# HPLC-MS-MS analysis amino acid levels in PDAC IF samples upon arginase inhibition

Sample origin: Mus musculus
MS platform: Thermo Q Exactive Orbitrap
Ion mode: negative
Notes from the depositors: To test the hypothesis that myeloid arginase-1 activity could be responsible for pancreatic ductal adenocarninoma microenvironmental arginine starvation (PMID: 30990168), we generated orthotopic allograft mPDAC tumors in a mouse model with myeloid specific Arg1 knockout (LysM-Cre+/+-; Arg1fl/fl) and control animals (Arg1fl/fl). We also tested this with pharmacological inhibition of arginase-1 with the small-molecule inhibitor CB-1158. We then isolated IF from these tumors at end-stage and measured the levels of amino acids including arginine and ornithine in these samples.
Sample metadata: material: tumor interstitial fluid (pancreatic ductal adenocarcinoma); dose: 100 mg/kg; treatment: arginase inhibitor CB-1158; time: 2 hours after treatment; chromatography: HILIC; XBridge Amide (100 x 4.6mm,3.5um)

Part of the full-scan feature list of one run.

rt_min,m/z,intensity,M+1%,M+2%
7.13,144.0303,1.3e5,-,-
7.13,241.0304,1.2e5,-,-
7.13,230.9970,1.1e5,-,-
7.13,188.0930,1.1e5,-,-
7.13,83.0142,1.1e5,-,-
7.13,159.0300,9.9e4,-,-
7.13,168.8578,8.4e4,-,-
7.13,207.0508,8.1e4,-,-
7.13,149.0458,7.4e4,-,-
7.13,184.0618,4.5e4,-,-
7.15,61.0180,8.3e5,-,-
7.15,155.0018,7.7e5,-,-
7.15,189.0000,7.5e5,-,-
7.15,201.0577,6.6e5,-,-
7.15,217.0032,6.5e5,-,-
7.15,135.8948,4.0e5,-,-
7.15,417.3228,3.9e5,-,-
7.15,92.0332,2.9e5,-,-
7.15,222.9688,2.9e5,-,-
7.15,118.9696,2.6e5,-,-
7.15,200.0614,2.0e5,-,-
7.15,132.9003,1.7e5,-,-
7.15,139.0166,1.6e5,-,-
7.15,137.8917,1.2e5,-,-
7.15,277.0153,1.1e5,-,-
7.15,125.0356,9.2e4,-,-
7.15,166.8606,8.2e4,-,-
7.17,190.0721,3.9e5,-,-
7.17,247.0137,2.8e5,-,-
7.17,206.0459,2.7e5,-,-
7.17,156.0755,1.7e5,-,-
7.17,179.0383,1.6e5,-,-
7.17,198.9247,1.4e5,-,-
7.17,193.0716,1.3e5,-,-
7.17,297.2435,6.9e4,-,-
7.20,147.0454,1.4e5,-,-
7.20,316.1206,1.1e5,-,-
7.22,222.0114,4.8e5,-,-
7.22,88.6343,4.1e5,-,-
7.22,252.9790,3.3e5,-,-
7.22,89.4160,3.1e5,-,-
7.22,263.0594,2.8e5,-,-
7.24,148.9802,7.8e5,-,-
7.24,164.9542,5.2e5,-,-
7.24,307.0350,2.9e5,-,-
7.24,88.7104,2.0e5,-,-
7.24,185.0124,1.9e5,-,-
7.24,214.0219,1.7e5,-,-
7.27,88.6354,7.0e5,-,-
7.27,89.4168,7.0e5,-,-
7.27,135.0271,4.0e5,-,-
7.27,155.0099,3.4e5,-,-
7.27,277.0242,2.8e5,-,-
7.27,191.0382,1.9e5,-,-
7.27,288.9861,1.7e5,-,-
7.27,137.0245,1.7e5,-,-
7.27,127.0150,1.2e5,-,-
7.27,235.0452,9.2e4,-,-
7.27,277.0615,8.5e4,-,-
7.29,331.1165,3.1e5,-,-
7.29,315.0171,8.7e4,-,-
7.31,172.9859,5.8e5,-,-
7.34,82.9722,5.4e5,-,-
7.34,89.0076,3.3e5,-,-
7.34,163.0613,2.8e5,-,-
7.34,302.0553,2.2e5,-,-
7.34,146.0459,2.2e5,-,-
7.34,232.9981,1.7e5,-,-
7.34,261.0786,1.5e5,-,-
7.36,92.0344,3.1e5,-,-
7.36,114.0245,2.4e5,-,-
7.36,112.0234,9.9e4,-,-
7.36,172.0617,6.4e4,-,-
7.38,229.0482,3.4e5,-,-
7.38,269.0546,3.2e5,-,-
7.38,215.0329,2.0e5,-,-
7.38,278.0552,2.0e5,-,-
7.38,288.0839,9.6e4,-,-
7.38,134.0308,9.0e4,-,-
7.38,286.9118,8.7e4,-,-
7.38,219.0149,8.4e4,-,-
7.38,231.0454,8.4e4,-,-
7.38,120.9279,6.9e4,-,-
7.41,89.0356,7.8e5,-,-
7.41,128.9596,6.7e5,-,-
7.41,123.9021,2.6e5,-,-
7.41,242.0784,2.5e5,-,-
7.41,83.0256,2.3e5,-,-
7.41,99.0450,1.7e5,-,-
7.41,243.9679,1.5e5,-,-
7.41,187.0100,1.3e5,-,-
7.41,149.9945,1.3e5,-,-
7.41,125.8998,1.1e5,-,-
7.41,157.0507,1.0e5,-,-
7.41,126.0309,9.0e4,-,-
7.43,188.9718,2.5e5,-,-
7.43,140.9861,2.4e5,-,-
7.43,137.1092,1.8e5,-,-
7.43,130.0920,1.4e5,-,-
7.43,305.0181,1.4e5,-,-
7.43,110.0247,1.2e5,-,-
7.43,403.3072,1.1e5,-,-
7.43,89.0429,1.1e5,-,-
7.43,165.0227,1.0e5,-,-
7.43,244.0230,5.3e4,-,-
7.43,230.9976,5.0e4,-,-
7.43,241.0304,5.0e4,-,-
7.43,146.0541,4.8e4,-,-
7.45,96.9696,4.3e5,-,-
7.45,201.1132,3.0e5,-,-
7.45,102.9567,2.6e5,-,-
7.45,221.0660,1.9e5,-,-
7.45,118.9307,1.9e5,-,-
7.45,235.0816,1.9e5,-,-
7.45,254.0154,1.7e5,-,-
7.45,98.9665,1.4e5,-,-
7.45,205.0920,1.4e5,-,-
7.45,119.9469,1.2e5,-,-
7.45,212.0903,1.1e5,-,-
7.45,104.9538,9.3e4,-,-
7.45,393.2777,9.1e4,-,-
7.45,178.9430,8.8e4,-,-
7.45,214.0487,7.8e4,-,-
7.45,135.0979,6.7e4,-,-
7.45,295.0937,5.8e4,-,-
7.45,188.9997,5.2e4,-,-
7.45,146.9660,4.7e4,-,-
7.48,202.9874,7.6e5,-,-
7.48,145.0143,6.9e5,-,-
7.48,219.1075,1.8e5,-,-
7.48,136.1074,1.3e5,-,-
7.48,212.0234,8.9e4,-,-
7.48,198.0749,8.1e4,-,-
7.48,199.0977,8.1e4,-,-
7.48,219.0774,7.7e4,-,-
7.48,228.0642,7.2e4,-,-
7.48,132.9544,6.4e4,-,-
7.48,231.0360,5.6e4,-,-
7.48,209.9341,5.1e4,-,-
7.48,127.8974,4.9e4,-,-
7.48,210.9545,4.7e4,-,-
7.48,157.0621,3.7e4,-,-
7.48,288.9089,3.6e4,-,-
7.48,225.9936,3.5e4,-,-
7.50,192.9587,1.6e5,-,-
7.50,134.0472,1.3e5,-,-
7.50,236.0049,8.8e4,-,-
7.50,402.0067,5.2e4,-,-
7.50,295.0856,5.0e4,-,-
7.50,85.9998,4.4e4,-,-
7.50,196.9861,3.6e4,-,-
7.50,174.0027,2.9e4,-,-
7.53,283.0783,3.8e5,-,-
7.53,214.9966,1.6e5,-,-
7.53,128.0047,1.4e5,-,-
7.53,285.0939,1.2e5,-,-
7.53,220.0827,1.2e5,-,-
7.53,117.0386,8.1e4,-,-
7.53,282.0843,7.1e4,-,-
7.53,187.0193,6.2e4,-,-
7.53,227.0153,6.1e4,-,-
7.53,262.9897,4.6e4,-,-
7.53,138.0197,4.3e4,-,-
7.55,243.0622,6.4e5,10,-
7.55,222.0982,1.4e5,-,-
7.55,250.9816,1.0e5,-,-
7.55,147.0663,8.3e4,-,-
7.55,214.0130,7.5e4,-,-
7.55,126.0561,4.9e4,-,-
7.55,266.0884,4.5e4,-,-
7.57,201.0535,3.1e5,-,-
7.57,203.0507,1.3e5,-,-
7.57,125.9003,1.2e5,-,-
7.57,216.0312,8.3e4,-,-
7.57,252.9786,5.0e4,-,-
7.57,282.0453,4.7e4,-,-
7.57,203.9906,4.4e4,-,-
7.57,220.9960,4.2e4,-,-
7.57,154.1087,4.0e4,-,-
7.60,87.0454,5.0e5,-,-
7.60,212.0164,1.8e5,-,-
7.60,165.0771,1.5e5,-,-
7.60,222.0450,1.3e5,-,-
7.60,100.0404,9.1e4,-,-
7.60,88.8518,7.7e4,-,-
7.60,197.0667,7.4e4,-,-
7.60,211.9862,6.8e4,-,-
7.60,306.0333,6.0e4,-,-
7.60,217.0830,5.7e4,-,-
7.60,244.0317,4.5e4,-,-
7.62,89.0474,6.0e5,-,-
7.62,296.0988,5.3e5,-,-
7.62,236.0607,4.7e5,-,-
7.62,190.0358,4.4e5,-,-
7.62,375.1482,4.2e5,-,-
7.62,306.1263,4.1e5,-,-
7.62,252.0346,3.7e5,-,-
7.62,241.0929,2.8e5,-,-
7.62,185.0222,2.5e5,-,-
7.62,230.0467,2.3e5,-,-
7.62,246.0207,2.2e5,-,-
7.62,328.0743,2.2e5,-,-
7.62,300.1124,2.2e5,-,-
7.62,369.1342,1.9e5,-,-
7.62,310.1146,1.9e5,-,-
7.62,346.0853,1.8e5,-,-
7.62,130.0146,1.7e5,-,-
7.62,155.0570,1.6e5,-,-
7.62,292.0924,1.4e5,-,-
7.62,340.1253,1.4e5,-,-
7.62,227.9905,1.3e5,-,-
7.62,238.0190,1.2e5,-,-
7.62,135.9710,1.2e5,-,-
7.62,250.0455,1.2e5,-,-
7.62,112.9880,1.2e5,-,-
7.62,322.0603,1.1e5,-,-
7.62,206.0024,1.0e5,-,-
7.62,105.0507,9.8e4,-,-
7.62,377.1637,9.6e4,-,-
7.62,134.9436,7.7e4,-,-
7.62,249.0787,6.2e4,-,-
7.62,206.9965,6.0e4,-,-
7.62,293.0516,5.8e4,-,-
7.62,166.9839,5.5e4,-,-
7.62,221.9764,5.4e4,-,-
7.62,328.0230,5.3e4,-,-
7.62,194.9555,5.2e4,-,-
7.62,193.0354,4.5e4,-,-
7.62,201.0173,4.1e4,-,-
7.64,116.9725,5.9e5,-,-
7.64,227.0772,3.4e5,-,-
7.64,132.9465,2.8e5,-,-
7.64,249.0253,2.7e5,-,-
7.64,267.0357,2.7e5,-,-
7.64,162.0773,1.6e5,-,-
7.64,211.0824,1.5e5,-,-
7.64,152.0484,1.4e5,-,-
7.64,248.9734,1.3e5,-,-
7.64,159.0106,1.3e5,-,-
7.64,144.0303,1.3e5,-,-
7.64,172.0305,1.1e5,-,-
7.64,213.0438,1.0e5,-,-
7.64,132.9674,1.0e5,-,-
7.64,188.0202,9.4e4,-,-
7.64,312.0470,9.2e4,-,-
7.64,223.9967,8.9e4,-,-
7.64,314.9801,8.7e4,-,-
7.64,311.0622,7.3e4,-,-
7.64,234.9758,6.4e4,-,-
7.64,124.9881,6.4e4,-,-
7.64,136.8630,5.9e4,-,-
7.67,176.0930,6.7e5,-,-
7.67,173.0264,4.6e5,-,-
7.67,72.9932,1.5e5,-,-
7.67,161.0092,1.0e5,-,-
7.67,126.0198,9.6e4,-,-
7.67,235.0632,6.6e4,-,-
7.67,209.0044,5.4e4,-,-
7.67,121.0392,5.2e4,-,-
7.67,253.0311,4.2e4,-,-
7.69,211.0014,1.4e5,-,-
7.69,102.0559,1.3e5,-,-
7.69,298.1146,8.9e4,-,-
7.69,238.9939,8.2e4,-,-
7.69,299.0062,8.0e4,-,-
7.69,187.0228,7.1e4,-,-
7.69,338.0732,5.8e4,-,-
7.69,90.0190,4.3e4,-,-
7.69,116.9346,4.1e4,-,-
7.72,349.1256,3.9e5,-,-
7.72,281.0515,3.0e5,-,-
7.72,263.0408,2.8e5,-,-
7.72,280.1038,2.6e5,-,-
7.72,227.0593,2.4e5,-,-
7.72,158.9118,1.4e5,-,-
7.72,145.0619,1.2e5,-,-
7.72,351.1413,1.1e5,-,-
7.72,141.0111,9.4e4,-,-
7.72,280.0677,9.2e4,-,-
7.72,255.0723,7.1e4,-,-
7.72,169.8774,6.4e4,-,-
7.72,206.0307,4.8e4,-,-
7.72,254.9677,4.7e4,-,-
7.74,127.0514,1.3e5,-,-
7.74,104.0353,7.7e4,-,-
7.74,114.9364,6.6e4,-,-
7.74,141.0790,3.9e4,-,-
7.76,142.0203,5.4e5,-,-
7.76,302.0519,5.2e5,-,-
7.76,208.1191,4.9e5,-,-
7.76,210.0385,2.6e5,-,-
7.76,319.0785,1.6e5,-,-
7.76,158.1186,1.5e5,-,-
7.76,279.0600,1.5e5,-,-
7.76,233.0303,1.4e5,-,-
7.76,198.0903,1.2e5,-,-
7.76,202.1085,1.0e5,-,-
7.76,353.2148,1.0e5,-,-
7.76,213.0129,8.2e4,-,-
7.76,248.0528,7.7e4,-,-
7.76,243.1349,6.1e4,-,-
7.76,201.9679,5.8e4,-,-
7.76,209.0487,3.7e4,-,-
7.79,320.0626,4.5e5,-,-
7.79,288.0708,3.4e5,-,-
7.79,266.0701,3.0e5,-,-
7.79,272.0968,2.4e5,-,-
7.79,257.0779,2.4e5,23,-
7.79,129.0324,2.1e5,-,-
7.79,124.0403,2.0e5,-,-
7.79,278.0436,1.8e5,-,-
7.79,223.0200,1.5e5,-,-
7.79,264.0265,1.4e5,-,-
7.79,224.0232,1.4e5,-,-
7.79,185.9940,1.2e5,-,-
7.79,164.0123,1.1e5,-,-
7.79,326.1101,1.1e5,-,-
7.79,302.0007,1.0e5,-,-
7.79,126.0562,7.9e4,-,-
7.79,409.1243,7.7e4,-,-
7.79,262.1295,7.7e4,-,-
7.79,226.0707,7.5e4,-,-
7.79,329.1708,7.3e4,-,-
7.79,133.0458,6.7e4,-,-
7.79,158.9951,6.3e4,-,-
7.79,228.0495,5.9e4,-,-
7.79,127.0770,4.7e4,-,-
7.79,370.0744,3.8e4,-,-
7.79,140.9715,3.5e4,-,-
7.81,308.0988,8.3e5,12,-
7.81,189.0906,7.9e5,-,-
7.81,201.0256,4.2e5,11,-
7.81,365.1208,3.8e5,-,-
7.81,187.0726,3.7e5,-,-
7.81,198.0746,3.3e5,-,-
7.81,217.1081,2.9e5,-,-
7.81,116.0674,2.7e5,-,-
7.81,204.0884,2.3e5,-,-
7.81,236.0775,1.7e5,-,-
7.81,220.0626,1.7e5,-,-
7.81,262.0697,1.5e5,-,-
7.81,286.0818,1.2e5,-,-
7.81,167.8777,1.1e5,-,-
7.81,189.0406,1.0e5,-,-
7.81,141.0226,1.0e5,-,-
7.81,116.1052,9.7e4,-,-
7.81,156.9978,8.4e4,-,-
7.81,203.0674,7.9e4,-,-
7.81,192.0982,7.4e4,-,-
7.81,348.0836,6.6e4,-,-
7.81,116.0857,6.4e4,-,-
7.81,100.0038,6.0e4,-,-
7.81,88.0124,5.9e4,-,-
7.81,359.1253,5.2e4,-,-
7.81,163.0402,4.5e4,-,-
7.81,141.0623,3.8e4,-,-
7.83,128.0396,2.8e5,-,-
7.83,214.0488,2.5e5,-,-
7.83,122.0811,2.3e5,-,-
7.83,122.0902,2.0e5,-,-
7.83,197.9399,1.6e5,-,-
7.83,353.0644,9.8e4,-,-
7.83,116.1173,9.7e4,-,-
7.83,138.9877,9.3e4,-,-
7.83,120.0789,8.5e4,-,-
7.83,212.0595,7.9e4,-,-
7.83,116.0663,7.3e4,-,-
7.83,338.1096,7.3e4,-,-
7.83,218.0734,6.8e4,-,-
7.83,254.1066,6.5e4,-,-
7.83,136.9913,6.4e4,-,-
7.83,276.0545,6.2e4,-,-
7.83,116.2030,6.1e4,-,-
7.83,192.0337,5.5e4,-,-
7.83,196.9942,4.6e4,-,-
7.86,187.0977,8.3e5,12,5
7.86,361.0925,5.2e5,-,-
7.86,88.9934,4.6e5,-,-
7.86,352.1222,2.6e5,-,-
7.86,171.0665,1.6e5,-,-
7.86,166.0293,8.1e4,-,-
7.86,199.9372,4.4e4,-,-
7.88,123.9559,5.8e5,-,-
7.88,123.9925,4.0e5,-,-
7.88,297.9729,1.7e5,-,-
7.88,196.0729,1.6e5,-,-
7.88,229.0485,1.3e5,-,-
7.88,117.0690,1.2e5,-,-
7.88,298.0240,9.7e4,-,-
7.88,218.1115,5.5e4,-,-
7.91,123.9690,6.1e5,-,-
7.91,124.0005,5.8e5,-,-
7.91,124.0576,5.3e5,-,-
7.91,134.8948,3.1e5,-,-
7.91,187.0420,3.1e5,-,-
7.91,124.0161,2.2e5,-,-
7.91,346.9905,1.0e5,-,-
7.91,136.8916,8.1e4,-,-
7.91,112.9227,4.3e4,-,-
7.93,271.0039,8.4e5,-,-
